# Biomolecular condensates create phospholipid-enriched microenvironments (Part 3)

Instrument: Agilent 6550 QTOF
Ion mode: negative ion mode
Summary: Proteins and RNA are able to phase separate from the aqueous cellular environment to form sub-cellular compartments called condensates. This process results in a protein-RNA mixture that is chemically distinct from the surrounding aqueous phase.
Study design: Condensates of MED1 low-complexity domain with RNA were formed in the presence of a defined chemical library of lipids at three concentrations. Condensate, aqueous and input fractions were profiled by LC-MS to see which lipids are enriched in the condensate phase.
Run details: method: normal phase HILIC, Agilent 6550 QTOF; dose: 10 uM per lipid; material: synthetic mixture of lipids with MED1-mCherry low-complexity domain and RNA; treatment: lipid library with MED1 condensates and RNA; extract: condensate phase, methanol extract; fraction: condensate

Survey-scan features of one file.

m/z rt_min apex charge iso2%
734.421 8.83 9.9e3 - -
655.420 8.84 1.3e4 - -
201.077 8.84 1.2e4 - -
384.035 8.86 1.0e4 - -
161.045 8.88 9.6e3 - -
258.038 8.88 9.3e3 - -
1035.994 8.89 1.6e4 - -
663.434 8.89 8.0e3 - -
606.413 8.91 2.6e4 1 -
656.409 8.91 2.3e4 1 -
675.938 8.91 8.1e3 - -
666.434 8.93 4.0e4 1 -
691.397 8.93 1.5e4 - -
173.048 8.93 1.0e4 - -
753.467 8.94 2.8e4 1 -
367.212 8.94 1.8e4 - -
257.078 8.94 7.8e3 - -
304.115 8.96 3.5e4 - -
219.102 8.96 1.5e4 - -
205.160 8.96 1.5e4 - -
368.212 8.96 8.3e3 - -
175.045 8.96 8.1e3 - -
369.194 8.96 6.6e3 - -
157.124 8.98 4.4e4 - -
169.017 8.98 4.3e4 - -
211.134 8.98 3.7e4 - -
227.040 8.98 2.9e4 - -
143.108 8.98 2.9e4 - -
213.186 8.98 2.7e4 - -
185.155 8.98 2.6e4 - -
236.141 8.98 2.6e4 - -
275.165 8.98 2.4e4 - -
101.061 8.98 2.3e4 - -
129.092 8.98 2.2e4 - -
249.149 8.98 2.2e4 - -
265.146 8.98 1.8e4 - -
250.146 8.98 1.6e4 - -
1077.193 8.98 1.6e4 1 -
225.146 8.98 1.5e4 - -
308.188 8.98 1.3e4 - -
181.087 8.98 1.0e4 - -
61.018 8.98 9.5e3 - -
1419.370 8.98 9.5e3 2 -
980.018 8.98 9.5e3 - -
395.244 8.98 9.4e3 - -
751.969 8.98 8.3e3 - -
1388.412 8.98 7.9e3 - -
129.056 8.99 3.0e4 - -
797.431 8.99 2.9e4 2 -
159.067 8.99 2.9e4 - -
269.139 8.99 2.8e4 - -
307.191 8.99 2.5e4 - -
153.056 8.99 2.5e4 - -
297.279 8.99 2.3e4 - -
227.130 8.99 2.0e4 - -
199.134 8.99 2.0e4 - -
143.073 8.99 1.8e4 - -
195.139 8.99 1.7e4 - -
157.087 8.99 1.6e4 - -
231.175 8.99 1.6e4 - -
247.170 8.99 1.6e4 - -
393.267 8.99 1.6e4 - -
187.097 8.99 1.6e4 - -
307.155 8.99 1.5e4 - -
295.157 8.99 1.4e4 - -
213.150 8.99 1.3e4 - -
173.080 8.99 1.3e4 - -
279.195 8.99 1.3e4 - -
265.109 8.99 1.3e4 - -
199.098 8.99 1.3e4 - -
115.077 8.99 1.3e4 - -
337.205 8.99 1.2e4 - -
281.248 8.99 1.1e4 - -
325.311 8.99 1.1e4 - -
267.233 8.99 1.0e4 - -
197.155 8.99 1.0e4 - -
236.104 8.99 9.8e3 - -
201.113 8.99 9.8e3 - -
141.092 8.99 8.8e3 - -
739.485 8.99 8.7e3 - -
179.071 8.99 8.4e3 - -
215.129 8.99 8.3e3 - -
265.180 8.99 7.7e3 - -
154.062 8.99 7.5e3 - -
243.158 8.99 7.0e3 - -
229.144 8.99 7.0e3 - -
337.311 8.99 6.7e3 - -
217.082 8.99 6.7e3 - -
281.141 8.99 6.3e3 - -
207.139 9.01 4.0e4 1 -
352.215 9.01 3.9e4 - -
94.994 9.01 3.8e4 - -
766.476 9.01 3.5e4 2 -
186.974 9.01 3.1e4 - -
487.713 9.01 3.0e4 2 -
171.101 9.01 3.0e4 - -
253.144 9.01 2.8e4 - -
365.236 9.01 2.3e4 - -
419.174 9.01 2.3e4 - -
118.993 9.01 2.2e4 - -
345.147 9.01 2.2e4 - -
488.712 9.01 2.0e4 2 -
168.991 9.01 1.9e4 - -
353.211 9.01 1.9e4 - -
230.065 9.01 1.8e4 - -
762.453 9.01 1.8e4 1 -
237.113 9.01 1.7e4 - -
121.030 9.01 1.5e4 - -
227.165 9.01 1.4e4 - -
441.248 9.01 1.3e4 - -
136.994 9.01 1.2e4 - -
311.295 9.01 1.2e4 - -
103.004 9.01 1.1e4 - -
127.002 9.01 1.1e4 - -
34.968 9.01 1.1e4 - -
195.065 9.01 1.0e4 - -
222.951 9.01 1.0e4 - -
297.244 9.01 9.9e3 - -
209.155 9.01 9.7e3 - -
407.157 9.01 9.1e3 - -
329.153 9.01 9.0e3 - -
912.520 9.01 8.1e3 - -
356.172 9.01 8.1e3 - -
237.147 9.01 8.0e3 - -
206.157 9.01 7.9e3 - -
267.125 9.01 7.7e3 - -
242.112 9.01 7.5e3 - -
473.011 9.01 6.4e3 - -
486.713 9.03 4.3e4 2 -
162.983 9.03 3.8e4 - -
854.361 9.03 3.5e4 1 32
932.338 9.03 3.0e4 1 32
914.378 9.03 2.0e4 1 -
130.994 9.03 1.9e4 - -
286.069 9.03 1.8e4 - -
854.408 9.03 1.6e4 1 -
157.001 9.03 1.6e4 - -
226.994 9.03 1.5e4 - -
276.997 9.03 1.4e4 - -
210.932 9.03 1.4e4 - -
974.432 9.03 1.3e4 - -
273.073 9.03 1.3e4 - -
131.945 9.03 1.3e4 - -
367.012 9.03 1.2e4 - -
1416.374 9.03 1.2e4 2 -
210.006 9.03 1.0e4 - -
257.139 9.03 9.8e3 - -
166.016 9.03 9.5e3 - -
227.092 9.03 9.1e3 - -
281.068 9.03 9.0e3 - -
976.431 9.03 7.8e3 - -
113.926 9.03 7.5e3 - -
211.098 9.03 6.6e3 - -
1105.153 9.04 2.9e4 2 -
229.045 9.04 2.7e4 - -
247.093 9.04 2.1e4 - -
182.989 9.04 1.7e4 - -
708.085 9.04 1.4e4 - -
326.993 9.04 1.4e4 - -
238.984 9.04 1.2e4 - -
192.992 9.04 1.1e4 - -
294.983 9.04 1.1e4 - -
477.738 9.04 7.7e3 - -
212.980 9.04 7.7e3 - -
181.028 9.04 7.5e3 - -
491.008 9.04 6.9e3 - -
301.018 9.04 6.8e3 - -
270.009 9.04 6.8e3 - -
261.028 9.04 6.7e3 - -
359.003 9.06 1.2e4 - -
207.007 9.06 1.0e4 - -
721.502 9.06 9.6e3 - -
323.071 9.06 9.5e3 - -
1192.134 9.06 8.4e3 2 -
113.989 9.06 8.3e3 - -
231.005 9.06 8.2e3 - -
287.008 9.06 6.9e3 - -
379.012 9.06 6.7e3 - -
176.998 9.07 1.2e4 - -
131.007 9.07 1.1e4 - -
294.092 9.07 9.8e3 - -
269.001 9.07 8.7e3 - -
250.011 9.07 8.5e3 - -
141.067 9.07 8.1e3 - -
328.025 9.07 8.1e3 - -
437.015 9.07 7.1e3 - -
421.013 9.07 6.5e3 - -
351.999 9.09 3.6e4 - -
881.417 9.09 1.9e4 2 -
39.004 9.09 1.4e4 - -
190.999 9.09 1.1e4 - -
358.011 9.09 1.0e4 - -
247.000 9.09 8.2e3 - -
363.018 9.09 8.2e3 - -
375.017 9.09 7.4e3 - -
381.015 9.09 6.5e3 - -
570.699 9.11 4.4e4 2 -
253.003 9.11 2.2e4 - -
180.991 9.11 1.0e4 - -
418.031 9.11 1.0e4 - -
